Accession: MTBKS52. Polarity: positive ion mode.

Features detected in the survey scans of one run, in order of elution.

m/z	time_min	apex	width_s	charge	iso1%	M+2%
556.569	16.31	2.2e1	3	-	-	-
559.491	16.31	2.0e1	5	-	-	-
406.328	16.32	4.5e1	19	-	-	-
630.586	16.32	4.2e1	5	-	-	-
615.548	16.32	2.6e1	5	-	-	-
518.465	16.32	2.5e1	5	-	-	-
713.676	16.32	1.0e1	5	-	-	-
560.508	16.33	4.4e1	20	-	-	-
577.539	16.33	2.8e1	5	-	-	-
555.570	16.33	2.4e1	8	-	-	-
544.475	16.33	1.9e1	4	-	-	-
100.006	16.33	1.2e1	5	-	-	-
524.512	16.34	5.2e1	10	-	-	-
567.571	16.34	3.2e1	6	-	-	-
385.292	16.34	2.7e1	6	-	-	-
698.651	16.34	2.0e1	4	-	-	-
504.443	16.34	1.8e1	4	-	-	-
607.598	16.35	4.5e1	20	-	-	-
638.643	16.35	4.3e1	8	-	-	-
664.662	16.35	3.8e1	7	-	-	-
591.565	16.35	3.3e1	11	-	-	-
686.655	16.35	2.6e1	5	-	-	-
339.340	16.35	2.2e1	4	-	-	-
653.676	16.35	1.4e1	3	-	-	-
491.429	16.35	9.1e0	5	-	-	-
602.556	16.35	4.3e1	11	-	-	-
510.491	16.35	3.7e1	7	-	-	-
546.500	16.35	3.1e1	6	-	-	-
670.624	16.35	3.1e1	6	-	-	-
549.511	16.35	2.9e1	4	-	-	-
612.553	16.35	2.2e1	3	-	-	-
355.283	16.35	2.0e1	4	-	-	-
673.616	16.35	1.9e1	5	-	-	-
371.270	16.35	1.9e1	5	-	-	-
659.532	16.35	1.8e1	10	-	-	-
625.657	16.35	1.8e1	3	-	-	-
616.569	16.36	4.2e1	7	-	-	-
660.629	16.36	4.1e1	5	-	-	-
605.571	16.36	3.5e1	4	-	-	-
573.503	16.36	2.1e1	9	-	-	-
587.518	16.36	1.8e1	5	-	-	-
679.698	16.36	1.7e1	3	-	-	-
694.697	16.36	1.6e1	7	-	-	-
105.957	16.36	1.5e1	11	-	-	-
720.727	16.36	1.4e1	4	-	-	-
586.525	16.37	3.6e1	11	-	-	-
523.483	16.37	3.6e1	9	-	-	-
686.635	16.37	2.9e1	4	-	-	-
547.491	16.37	2.5e1	7	-	-	-
663.677	16.37	2.4e1	5	-	-	-
217.106	16.37	2.1e1	3	-	-	-
617.605	16.37	1.9e1	4	-	-	-
110.020	16.37	1.7e1	8	-	-	-
538.522	16.38	5.5e1	9	-	-	-
635.621	16.38	3.2e1	6	-	-	-
521.475	16.38	2.1e1	10	-	-	-
384.356	16.39	2.0e1	5	-	-	-
102.076	16.39	1.9e1	3	-	-	-
576.545	16.40	5.4e1	2	-	-	-
596.605	16.40	5.2e1	5	-	-	-
650.659	16.40	4.8e1	3	-	-	-
621.600	16.40	4.6e1	4	-	-	-
623.616	16.40	3.3e1	5	-	-	-
525.516	16.40	2.8e1	8	-	-	-
563.529	16.40	2.4e1	5	-	-	-
558.501	16.40	2.2e1	13	-	-	-
509.465	16.40	2.2e1	6	-	-	-
101.008	16.40	9.1e0	5	-	-	-
357.259	16.40	4.3e1	11	-	-	-
182.187	16.40	3.6e1	8	-	-	-
642.595	16.40	3.2e1	4	-	-	-
628.582	16.40	2.9e1	10	1	62	-
624.628	16.41	4.7e1	4	-	-	-
617.578	16.41	3.8e1	2	-	-	-
520.491	16.41	2.9e1	5	-	-	-
603.554	16.41	2.9e1	5	-	-	-
505.445	16.41	1.4e1	5	-	-	-
688.672	16.42	3.2e1	4	-	-	-
401.284	16.42	3.2e1	3	-	-	-
837.583	16.42	2.5e1	4	-	-	-
440.367	16.42	2.2e1	5	-	-	-
655.582	16.42	1.5e1	6	-	-	-
674.655	16.43	3.7e1	13	-	-	-
526.518	16.43	3.7e1	6	-	-	-
676.666	16.43	3.2e1	4	-	-	-
399.304	16.43	3.1e1	10	-	-	-
546.490	16.43	2.9e1	6	-	-	-
664.440	16.43	1.0e1	4	-	-	-
704.698	16.44	2.6e1	16	-	-	-
588.537	16.45	4.5e1	14	-	-	-
184.985	16.45	4.0e1	16	-	-	-
313.238	16.45	3.5e1	11	-	-	-
170.096	16.45	1.6e1	5	-	-	-
689.668	16.45	1.5e1	4	-	-	-
573.516	16.45	1.5e1	3	-	-	-
682.701	16.45	1.1e1	5	-	-	-
793.545	16.46	3.0e1	4	1	60	-
520.482	16.46	2.8e1	3	-	-	-
336.309	16.46	1.5e1	7	-	-	-
660.640	16.46	4.6e1	40	-	-	-
540.541	16.46	4.3e1	6	-	-	-
658.619	16.46	3.7e1	8	-	-	-
595.588	16.46	3.5e1	10	-	-	-
651.656	16.46	2.4e1	6	-	-	-
105.953	16.46	1.6e1	7	-	-	-
113.013	16.46	1.0e1	3	-	-	-
102.129	16.47	3.1e1	15	-	-	-
563.535	16.47	2.9e1	3	-	-	-
749.527	16.47	2.4e1	4	-	-	-
217.104	16.47	2.3e1	5	-	-	-
136.020	16.47	2.1e1	9	-	-	-
507.457	16.47	2.0e1	3	-	-	-
542.563	16.47	1.9e1	4	-	-	-
635.409	16.47	1.1e1	4	-	-	-
101.508	16.47	8.1e0	6	-	-	-
602.554	16.48	4.5e1	22	-	-	-
664.653	16.48	3.8e1	3	1	59	-
141.956	16.48	3.7e1	27	-	-	-
569.578	16.48	2.7e1	5	-	-	-
102.093	16.48	1.7e1	3	-	-	-
110.014	16.48	1.2e1	12	-	-	-
583.592	16.49	3.3e1	17	-	-	-
690.672	16.49	2.8e1	7	-	-	-
589.541	16.49	2.8e1	15	-	-	-
633.596	16.49	2.4e1	4	-	-	-
587.526	16.49	2.3e1	11	-	-	-
487.370	16.49	2.3e1	3	-	-	-
518.463	16.49	1.8e1	3	-	-	-
696.639	16.49	1.6e1	4	-	-	-
534.494	16.50	3.9e1	6	-	-	-
574.526	16.50	3.8e1	6	-	-	-
569.569	16.50	3.1e1	9	-	-	-
661.626	16.50	2.4e1	4	-	-	-
415.290	16.50	2.2e1	9	-	-	-
624.644	16.51	4.9e1	4	-	-	-
579.549	16.51	3.9e1	3	-	-	-
649.627	16.51	2.8e1	8	-	-	-
677.668	16.51	2.5e1	5	-	-	-
663.461	16.51	2.3e1	5	-	-	-
718.708	16.51	1.8e1	6	-	-	-
590.559	16.51	5.3e1	8	-	-	-
604.566	16.51	5.2e1	3	-	-	-
482.473	16.51	1.6e1	6	-	-	-
662.647	16.52	4.3e1	11	-	-	-
512.515	16.52	3.9e1	8	-	-	-
628.571	16.52	3.1e1	5	-	-	-
603.546	16.52	3.0e1	4	-	-	-
484.479	16.52	1.6e1	4	-	-	-
648.632	16.53	5.5e1	12	-	-	-
540.549	16.53	3.5e1	9	-	-	-
429.309	16.53	3.1e1	13	-	-	-
498.502	16.54	2.4e1	11	-	-	-
496.483	16.54	2.3e1	3	-	-	-
561.518	16.54	2.2e1	4	-	-	-
556.464	16.54	2.2e1	8	-	-	-
449.378	16.54	8.7e0	5	-	-	-
582.591	16.55	5.1e1	7	-	-	-
605.575	16.55	4.4e1	6	-	-	-
313.234	16.55	3.0e1	7	-	-	-
508.473	16.55	2.9e1	12	-	-	-
546.493	16.55	2.7e1	6	-	-	-
619.598	16.55	2.6e1	7	-	-	-
623.630	16.55	2.3e1	3	-	-	-
452.401	16.55	1.5e1	8	-	-	-
111.525	16.55	1.2e1	5	-	-	-
443.325	16.56	3.4e1	9	-	-	-
413.276	16.56	2.7e1	3	-	-	-
470.461	16.56	1.5e1	6	-	-	-
324.320	16.56	1.3e1	3	-	-	-
610.612	16.57	5.2e1	6	-	-	-
648.640	16.57	4.3e1	5	-	-	-
523.496	16.57	2.6e1	4	-	-	-
663.643	16.57	2.3e1	7	-	-	-
525.519	16.57	2.3e1	6	-	-	-
410.344	16.57	1.6e1	6	-	-	-
618.597	16.57	5.3e1	3	-	-	-
652.664	16.57	3.8e1	9	-	-	-
510.499	16.57	3.8e1	13	-	-	-
401.289	16.57	3.6e1	4	-	-	-
705.514	16.57	2.8e1	4	-	-	-
629.565	16.57	1.8e1	5	-	-	-
927.228	16.57	1.2e1	7	-	-	-
616.571	16.58	4.7e1	16	-	-	-
644.599	16.58	4.7e1	11	-	-	-
676.660	16.58	3.7e1	8	-	-	-
609.606	16.58	3.6e1	9	-	-	-
674.640	16.58	3.4e1	5	-	-	-
593.570	16.58	3.4e1	7	-	-	-
639.662	16.58	2.3e1	7	-	-	-
638.214	16.58	1.5e1	5	-	-	-
707.509	16.58	1.5e1	3	-	-	-
630.598	16.59	4.3e1	4	-	-	-
588.548	16.59	3.4e1	4	-	-	-
565.546	16.59	3.1e1	5	-	-	-
603.557	16.59	2.7e1	4	-	-	-
143.958	16.59	2.6e1	12	-	-	-
480.446	16.59	2.1e1	4	-	-	-
696.642	16.59	1.7e1	3	-	-	-
730.716	16.59	1.2e1	5	-	-	-
217.103	16.60	2.8e1	11	-	-	-
